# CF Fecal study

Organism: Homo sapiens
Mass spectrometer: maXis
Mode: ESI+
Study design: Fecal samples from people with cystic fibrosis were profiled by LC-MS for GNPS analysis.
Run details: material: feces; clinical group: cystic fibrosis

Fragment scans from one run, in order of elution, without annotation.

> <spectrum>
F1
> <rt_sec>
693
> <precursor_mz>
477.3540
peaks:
256.2634  10
458.3953  7
459.3763  7
475.4169  5
477.3537  100
//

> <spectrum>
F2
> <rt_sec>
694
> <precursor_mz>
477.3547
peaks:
228.2349  7
255.2117  6
256.2639  7
458.3845  4
474.4085  8
475.3796  3
475.4246  4
477.3538  100
//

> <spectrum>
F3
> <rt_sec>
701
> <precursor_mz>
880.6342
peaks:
109.0988  5
254.2450  3
254.2813  4
266.2846  22
267.2867  7
272.2568  13
284.2935  26
302.3014  12
520.5142  4
521.5048  3
538.5178  69
539.5215  33
540.5255  5
556.5291  100
557.5312  27
558.5367  6
718.5788  4
880.6304  10
//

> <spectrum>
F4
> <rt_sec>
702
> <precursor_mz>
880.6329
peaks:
254.2827  5
266.2846  19
267.2884  6
272.2568  11
274.2540  3
284.2935  27
285.2956  6
302.3035  5
303.3059  3
314.2707  4
520.5053  11
522.5192  5
538.5186  69
539.5208  21
540.5258  10
541.5381  3
556.5291  100
556.6132  4
557.5317  42
558.5353  6
559.5411  4
718.5783  5
880.6306  6
//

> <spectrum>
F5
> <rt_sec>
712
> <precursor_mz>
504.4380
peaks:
502.4211  16
504.4392  100
//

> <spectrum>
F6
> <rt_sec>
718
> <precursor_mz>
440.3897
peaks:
109.0999  5
110.0600  8
161.1306  11
164.1518  5
383.3383  6
437.3527  6
438.3607  11
438.4022  9
440.3887  100
//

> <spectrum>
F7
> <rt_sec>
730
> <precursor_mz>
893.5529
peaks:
149.1306  8
520.2267  8
538.2246  5
539.2413  100
540.2452  31
541.2437  13
552.5349  8
570.2445  6
615.2460  7
616.2594  8
889.5920  7
893.5570  25
//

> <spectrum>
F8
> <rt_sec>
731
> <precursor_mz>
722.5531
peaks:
720.6049  7
722.5533  100
//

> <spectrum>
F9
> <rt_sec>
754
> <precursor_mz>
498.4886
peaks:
95.0892  9
203.1277  9
228.2303  59
228.2663  6
229.2372  8
238.2586  6
240.2712  8
242.2547  5
252.2693  30
253.2706  8
270.2801  66
271.2805  13
288.2856  19
289.2912  8
302.3056  8
462.4707  12
480.4766  100
481.4797  58
495.5679  35
496.4099  6
496.5695  28
498.4862  96
//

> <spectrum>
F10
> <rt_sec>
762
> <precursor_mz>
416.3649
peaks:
95.0901  3
107.0494  6
122.0744  2
123.0808  5
135.0774  4
150.0655  12
151.0756  81
152.0774  13
163.1097  3
164.0846  5
165.0906  5
177.0917  8
178.0948  3
191.1081  14
192.1121  4
205.1208  4
416.3649  100
//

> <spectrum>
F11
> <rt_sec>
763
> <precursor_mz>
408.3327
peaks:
406.3957  13
408.3337  100
//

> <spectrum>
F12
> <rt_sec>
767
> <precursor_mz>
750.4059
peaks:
578.5128  4
653.3330  4
682.4898  4
693.3601  6
695.3411  4
701.4915  5
709.3787  100
709.4848  4
710.3848  58
711.3821  50
712.3843  21
747.4704  4
748.5468  4
750.4019  3
//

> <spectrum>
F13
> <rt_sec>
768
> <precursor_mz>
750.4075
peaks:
654.3146  5
693.3545  8
695.3686  8
709.3835  100
710.3798  34
711.3782  57
711.4868  10
712.3790  15
747.4923  8
//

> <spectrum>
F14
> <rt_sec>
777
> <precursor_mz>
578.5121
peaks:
576.4596  61
578.5131  100
//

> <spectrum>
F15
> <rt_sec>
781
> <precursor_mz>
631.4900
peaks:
263.2341  4
293.2065  5
299.2568  4
311.2618  5
319.2309  3
339.2491  4
339.2871  10
629.5289  3
631.4902  100
//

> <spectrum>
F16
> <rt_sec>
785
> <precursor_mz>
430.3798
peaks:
121.0673  7
136.0886  14
149.0949  6
163.1129  5
164.0834  27
165.0911  100
166.0940  16
167.0953  7
175.1554  4
177.0917  15
190.1043  6
191.1105  8
205.1233  13
414.3020  10
415.3033  8
428.3078  6
428.3773  4
430.3799  90
//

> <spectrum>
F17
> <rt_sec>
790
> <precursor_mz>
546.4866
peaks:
101.0708  5
260.1313  4
264.2665  7
298.3502  5
546.4875  100
//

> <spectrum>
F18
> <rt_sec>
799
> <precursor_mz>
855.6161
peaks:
262.2504  2
314.2787  4
331.2825  3
332.2837  5
333.2894  2
515.3214  14
516.3258  4
517.3167  2
693.5589  2
763.5601  2
852.5164  3
855.6179  100
//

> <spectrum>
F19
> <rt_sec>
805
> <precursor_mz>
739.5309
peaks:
120.9694  7
185.1245  6
243.0813  10
299.2595  4
300.2608  4
313.2697  9
316.2107  4
367.1415  4
483.2904  20
484.2963  5
497.3044  27
498.3067  7
735.4586  6
736.4506  6
736.5597  5
737.6249  5
739.5291  100
//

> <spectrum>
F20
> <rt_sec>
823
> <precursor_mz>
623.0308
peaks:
329.9572  23
331.9475  27
333.9453  28
351.9605  26
371.9710  34
391.9838  32
413.9746  49
455.9833  51
457.9845  19
475.9950  25
477.9751  21
478.9954  29
539.9998  100
541.0135  32
602.0159  20
623.0308  100
//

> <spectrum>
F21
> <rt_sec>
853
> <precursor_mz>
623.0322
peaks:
125.9908  19
168.0028  16
204.9697  17
208.9676  14
248.9165  12
287.9477  14
289.9369  40
290.0062  20
290.9253  14
291.9416  13
292.9168  11
331.9532  39
332.9477  15
391.9677  16
393.9692  74
394.9763  13
398.9709  16
411.9768  14
413.9819  14
415.9740  21
455.9829  50
457.9855  23
475.9894  30
477.9953  27
540.0081  60
541.0125  15
558.0190  57
623.0311  100
//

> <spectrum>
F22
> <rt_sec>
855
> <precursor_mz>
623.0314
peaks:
185.9506  12
243.9422  17
245.9350  10
248.9798  8
287.9465  10
289.9431  18
290.9293  14
291.9387  9
310.9371  8
331.9542  15
333.9503  7
351.9607  11
353.9597  13
393.9705  25
394.0129  8
413.9749  34
414.9555  8
415.9773  13
455.9851  33
457.9815  12
475.9982  12
477.9863  21
494.0058  11
540.0069  61
558.0128  16
623.0300  100
//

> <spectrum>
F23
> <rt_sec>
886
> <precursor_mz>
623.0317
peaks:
125.9897  19
168.0006  33
245.9389  36
247.9315  18
269.9330  35
287.9451  32
289.9404  40
291.9406  20
292.9215  32
331.9529  43
333.9569  31
351.9612  25
352.9557  31
371.9660  21
373.9670  19
393.9663  72
413.9758  33
415.9692  29
455.9833  28
457.9824  41
475.9969  39
477.9926  46
478.9917  24
494.0103  24
540.0054  83
540.9902  30
558.0115  36
623.0316  100
//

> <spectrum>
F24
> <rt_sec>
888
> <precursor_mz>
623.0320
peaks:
125.9916  22
246.9218  15
267.9412  12
270.9143  16
289.9424  14
290.9292  20
291.9367  17
292.9205  17
311.9456  12
329.9641  12
351.9601  27
352.9400  11
353.9615  12
371.9786  17
393.9725  65
394.9698  17
411.9836  14
413.9762  35
415.9743  25
416.9667  11
455.9836  41
475.9934  42
477.9892  62
493.9965  19
540.0076  72
541.0105  19
558.0151  34
623.0317  100
//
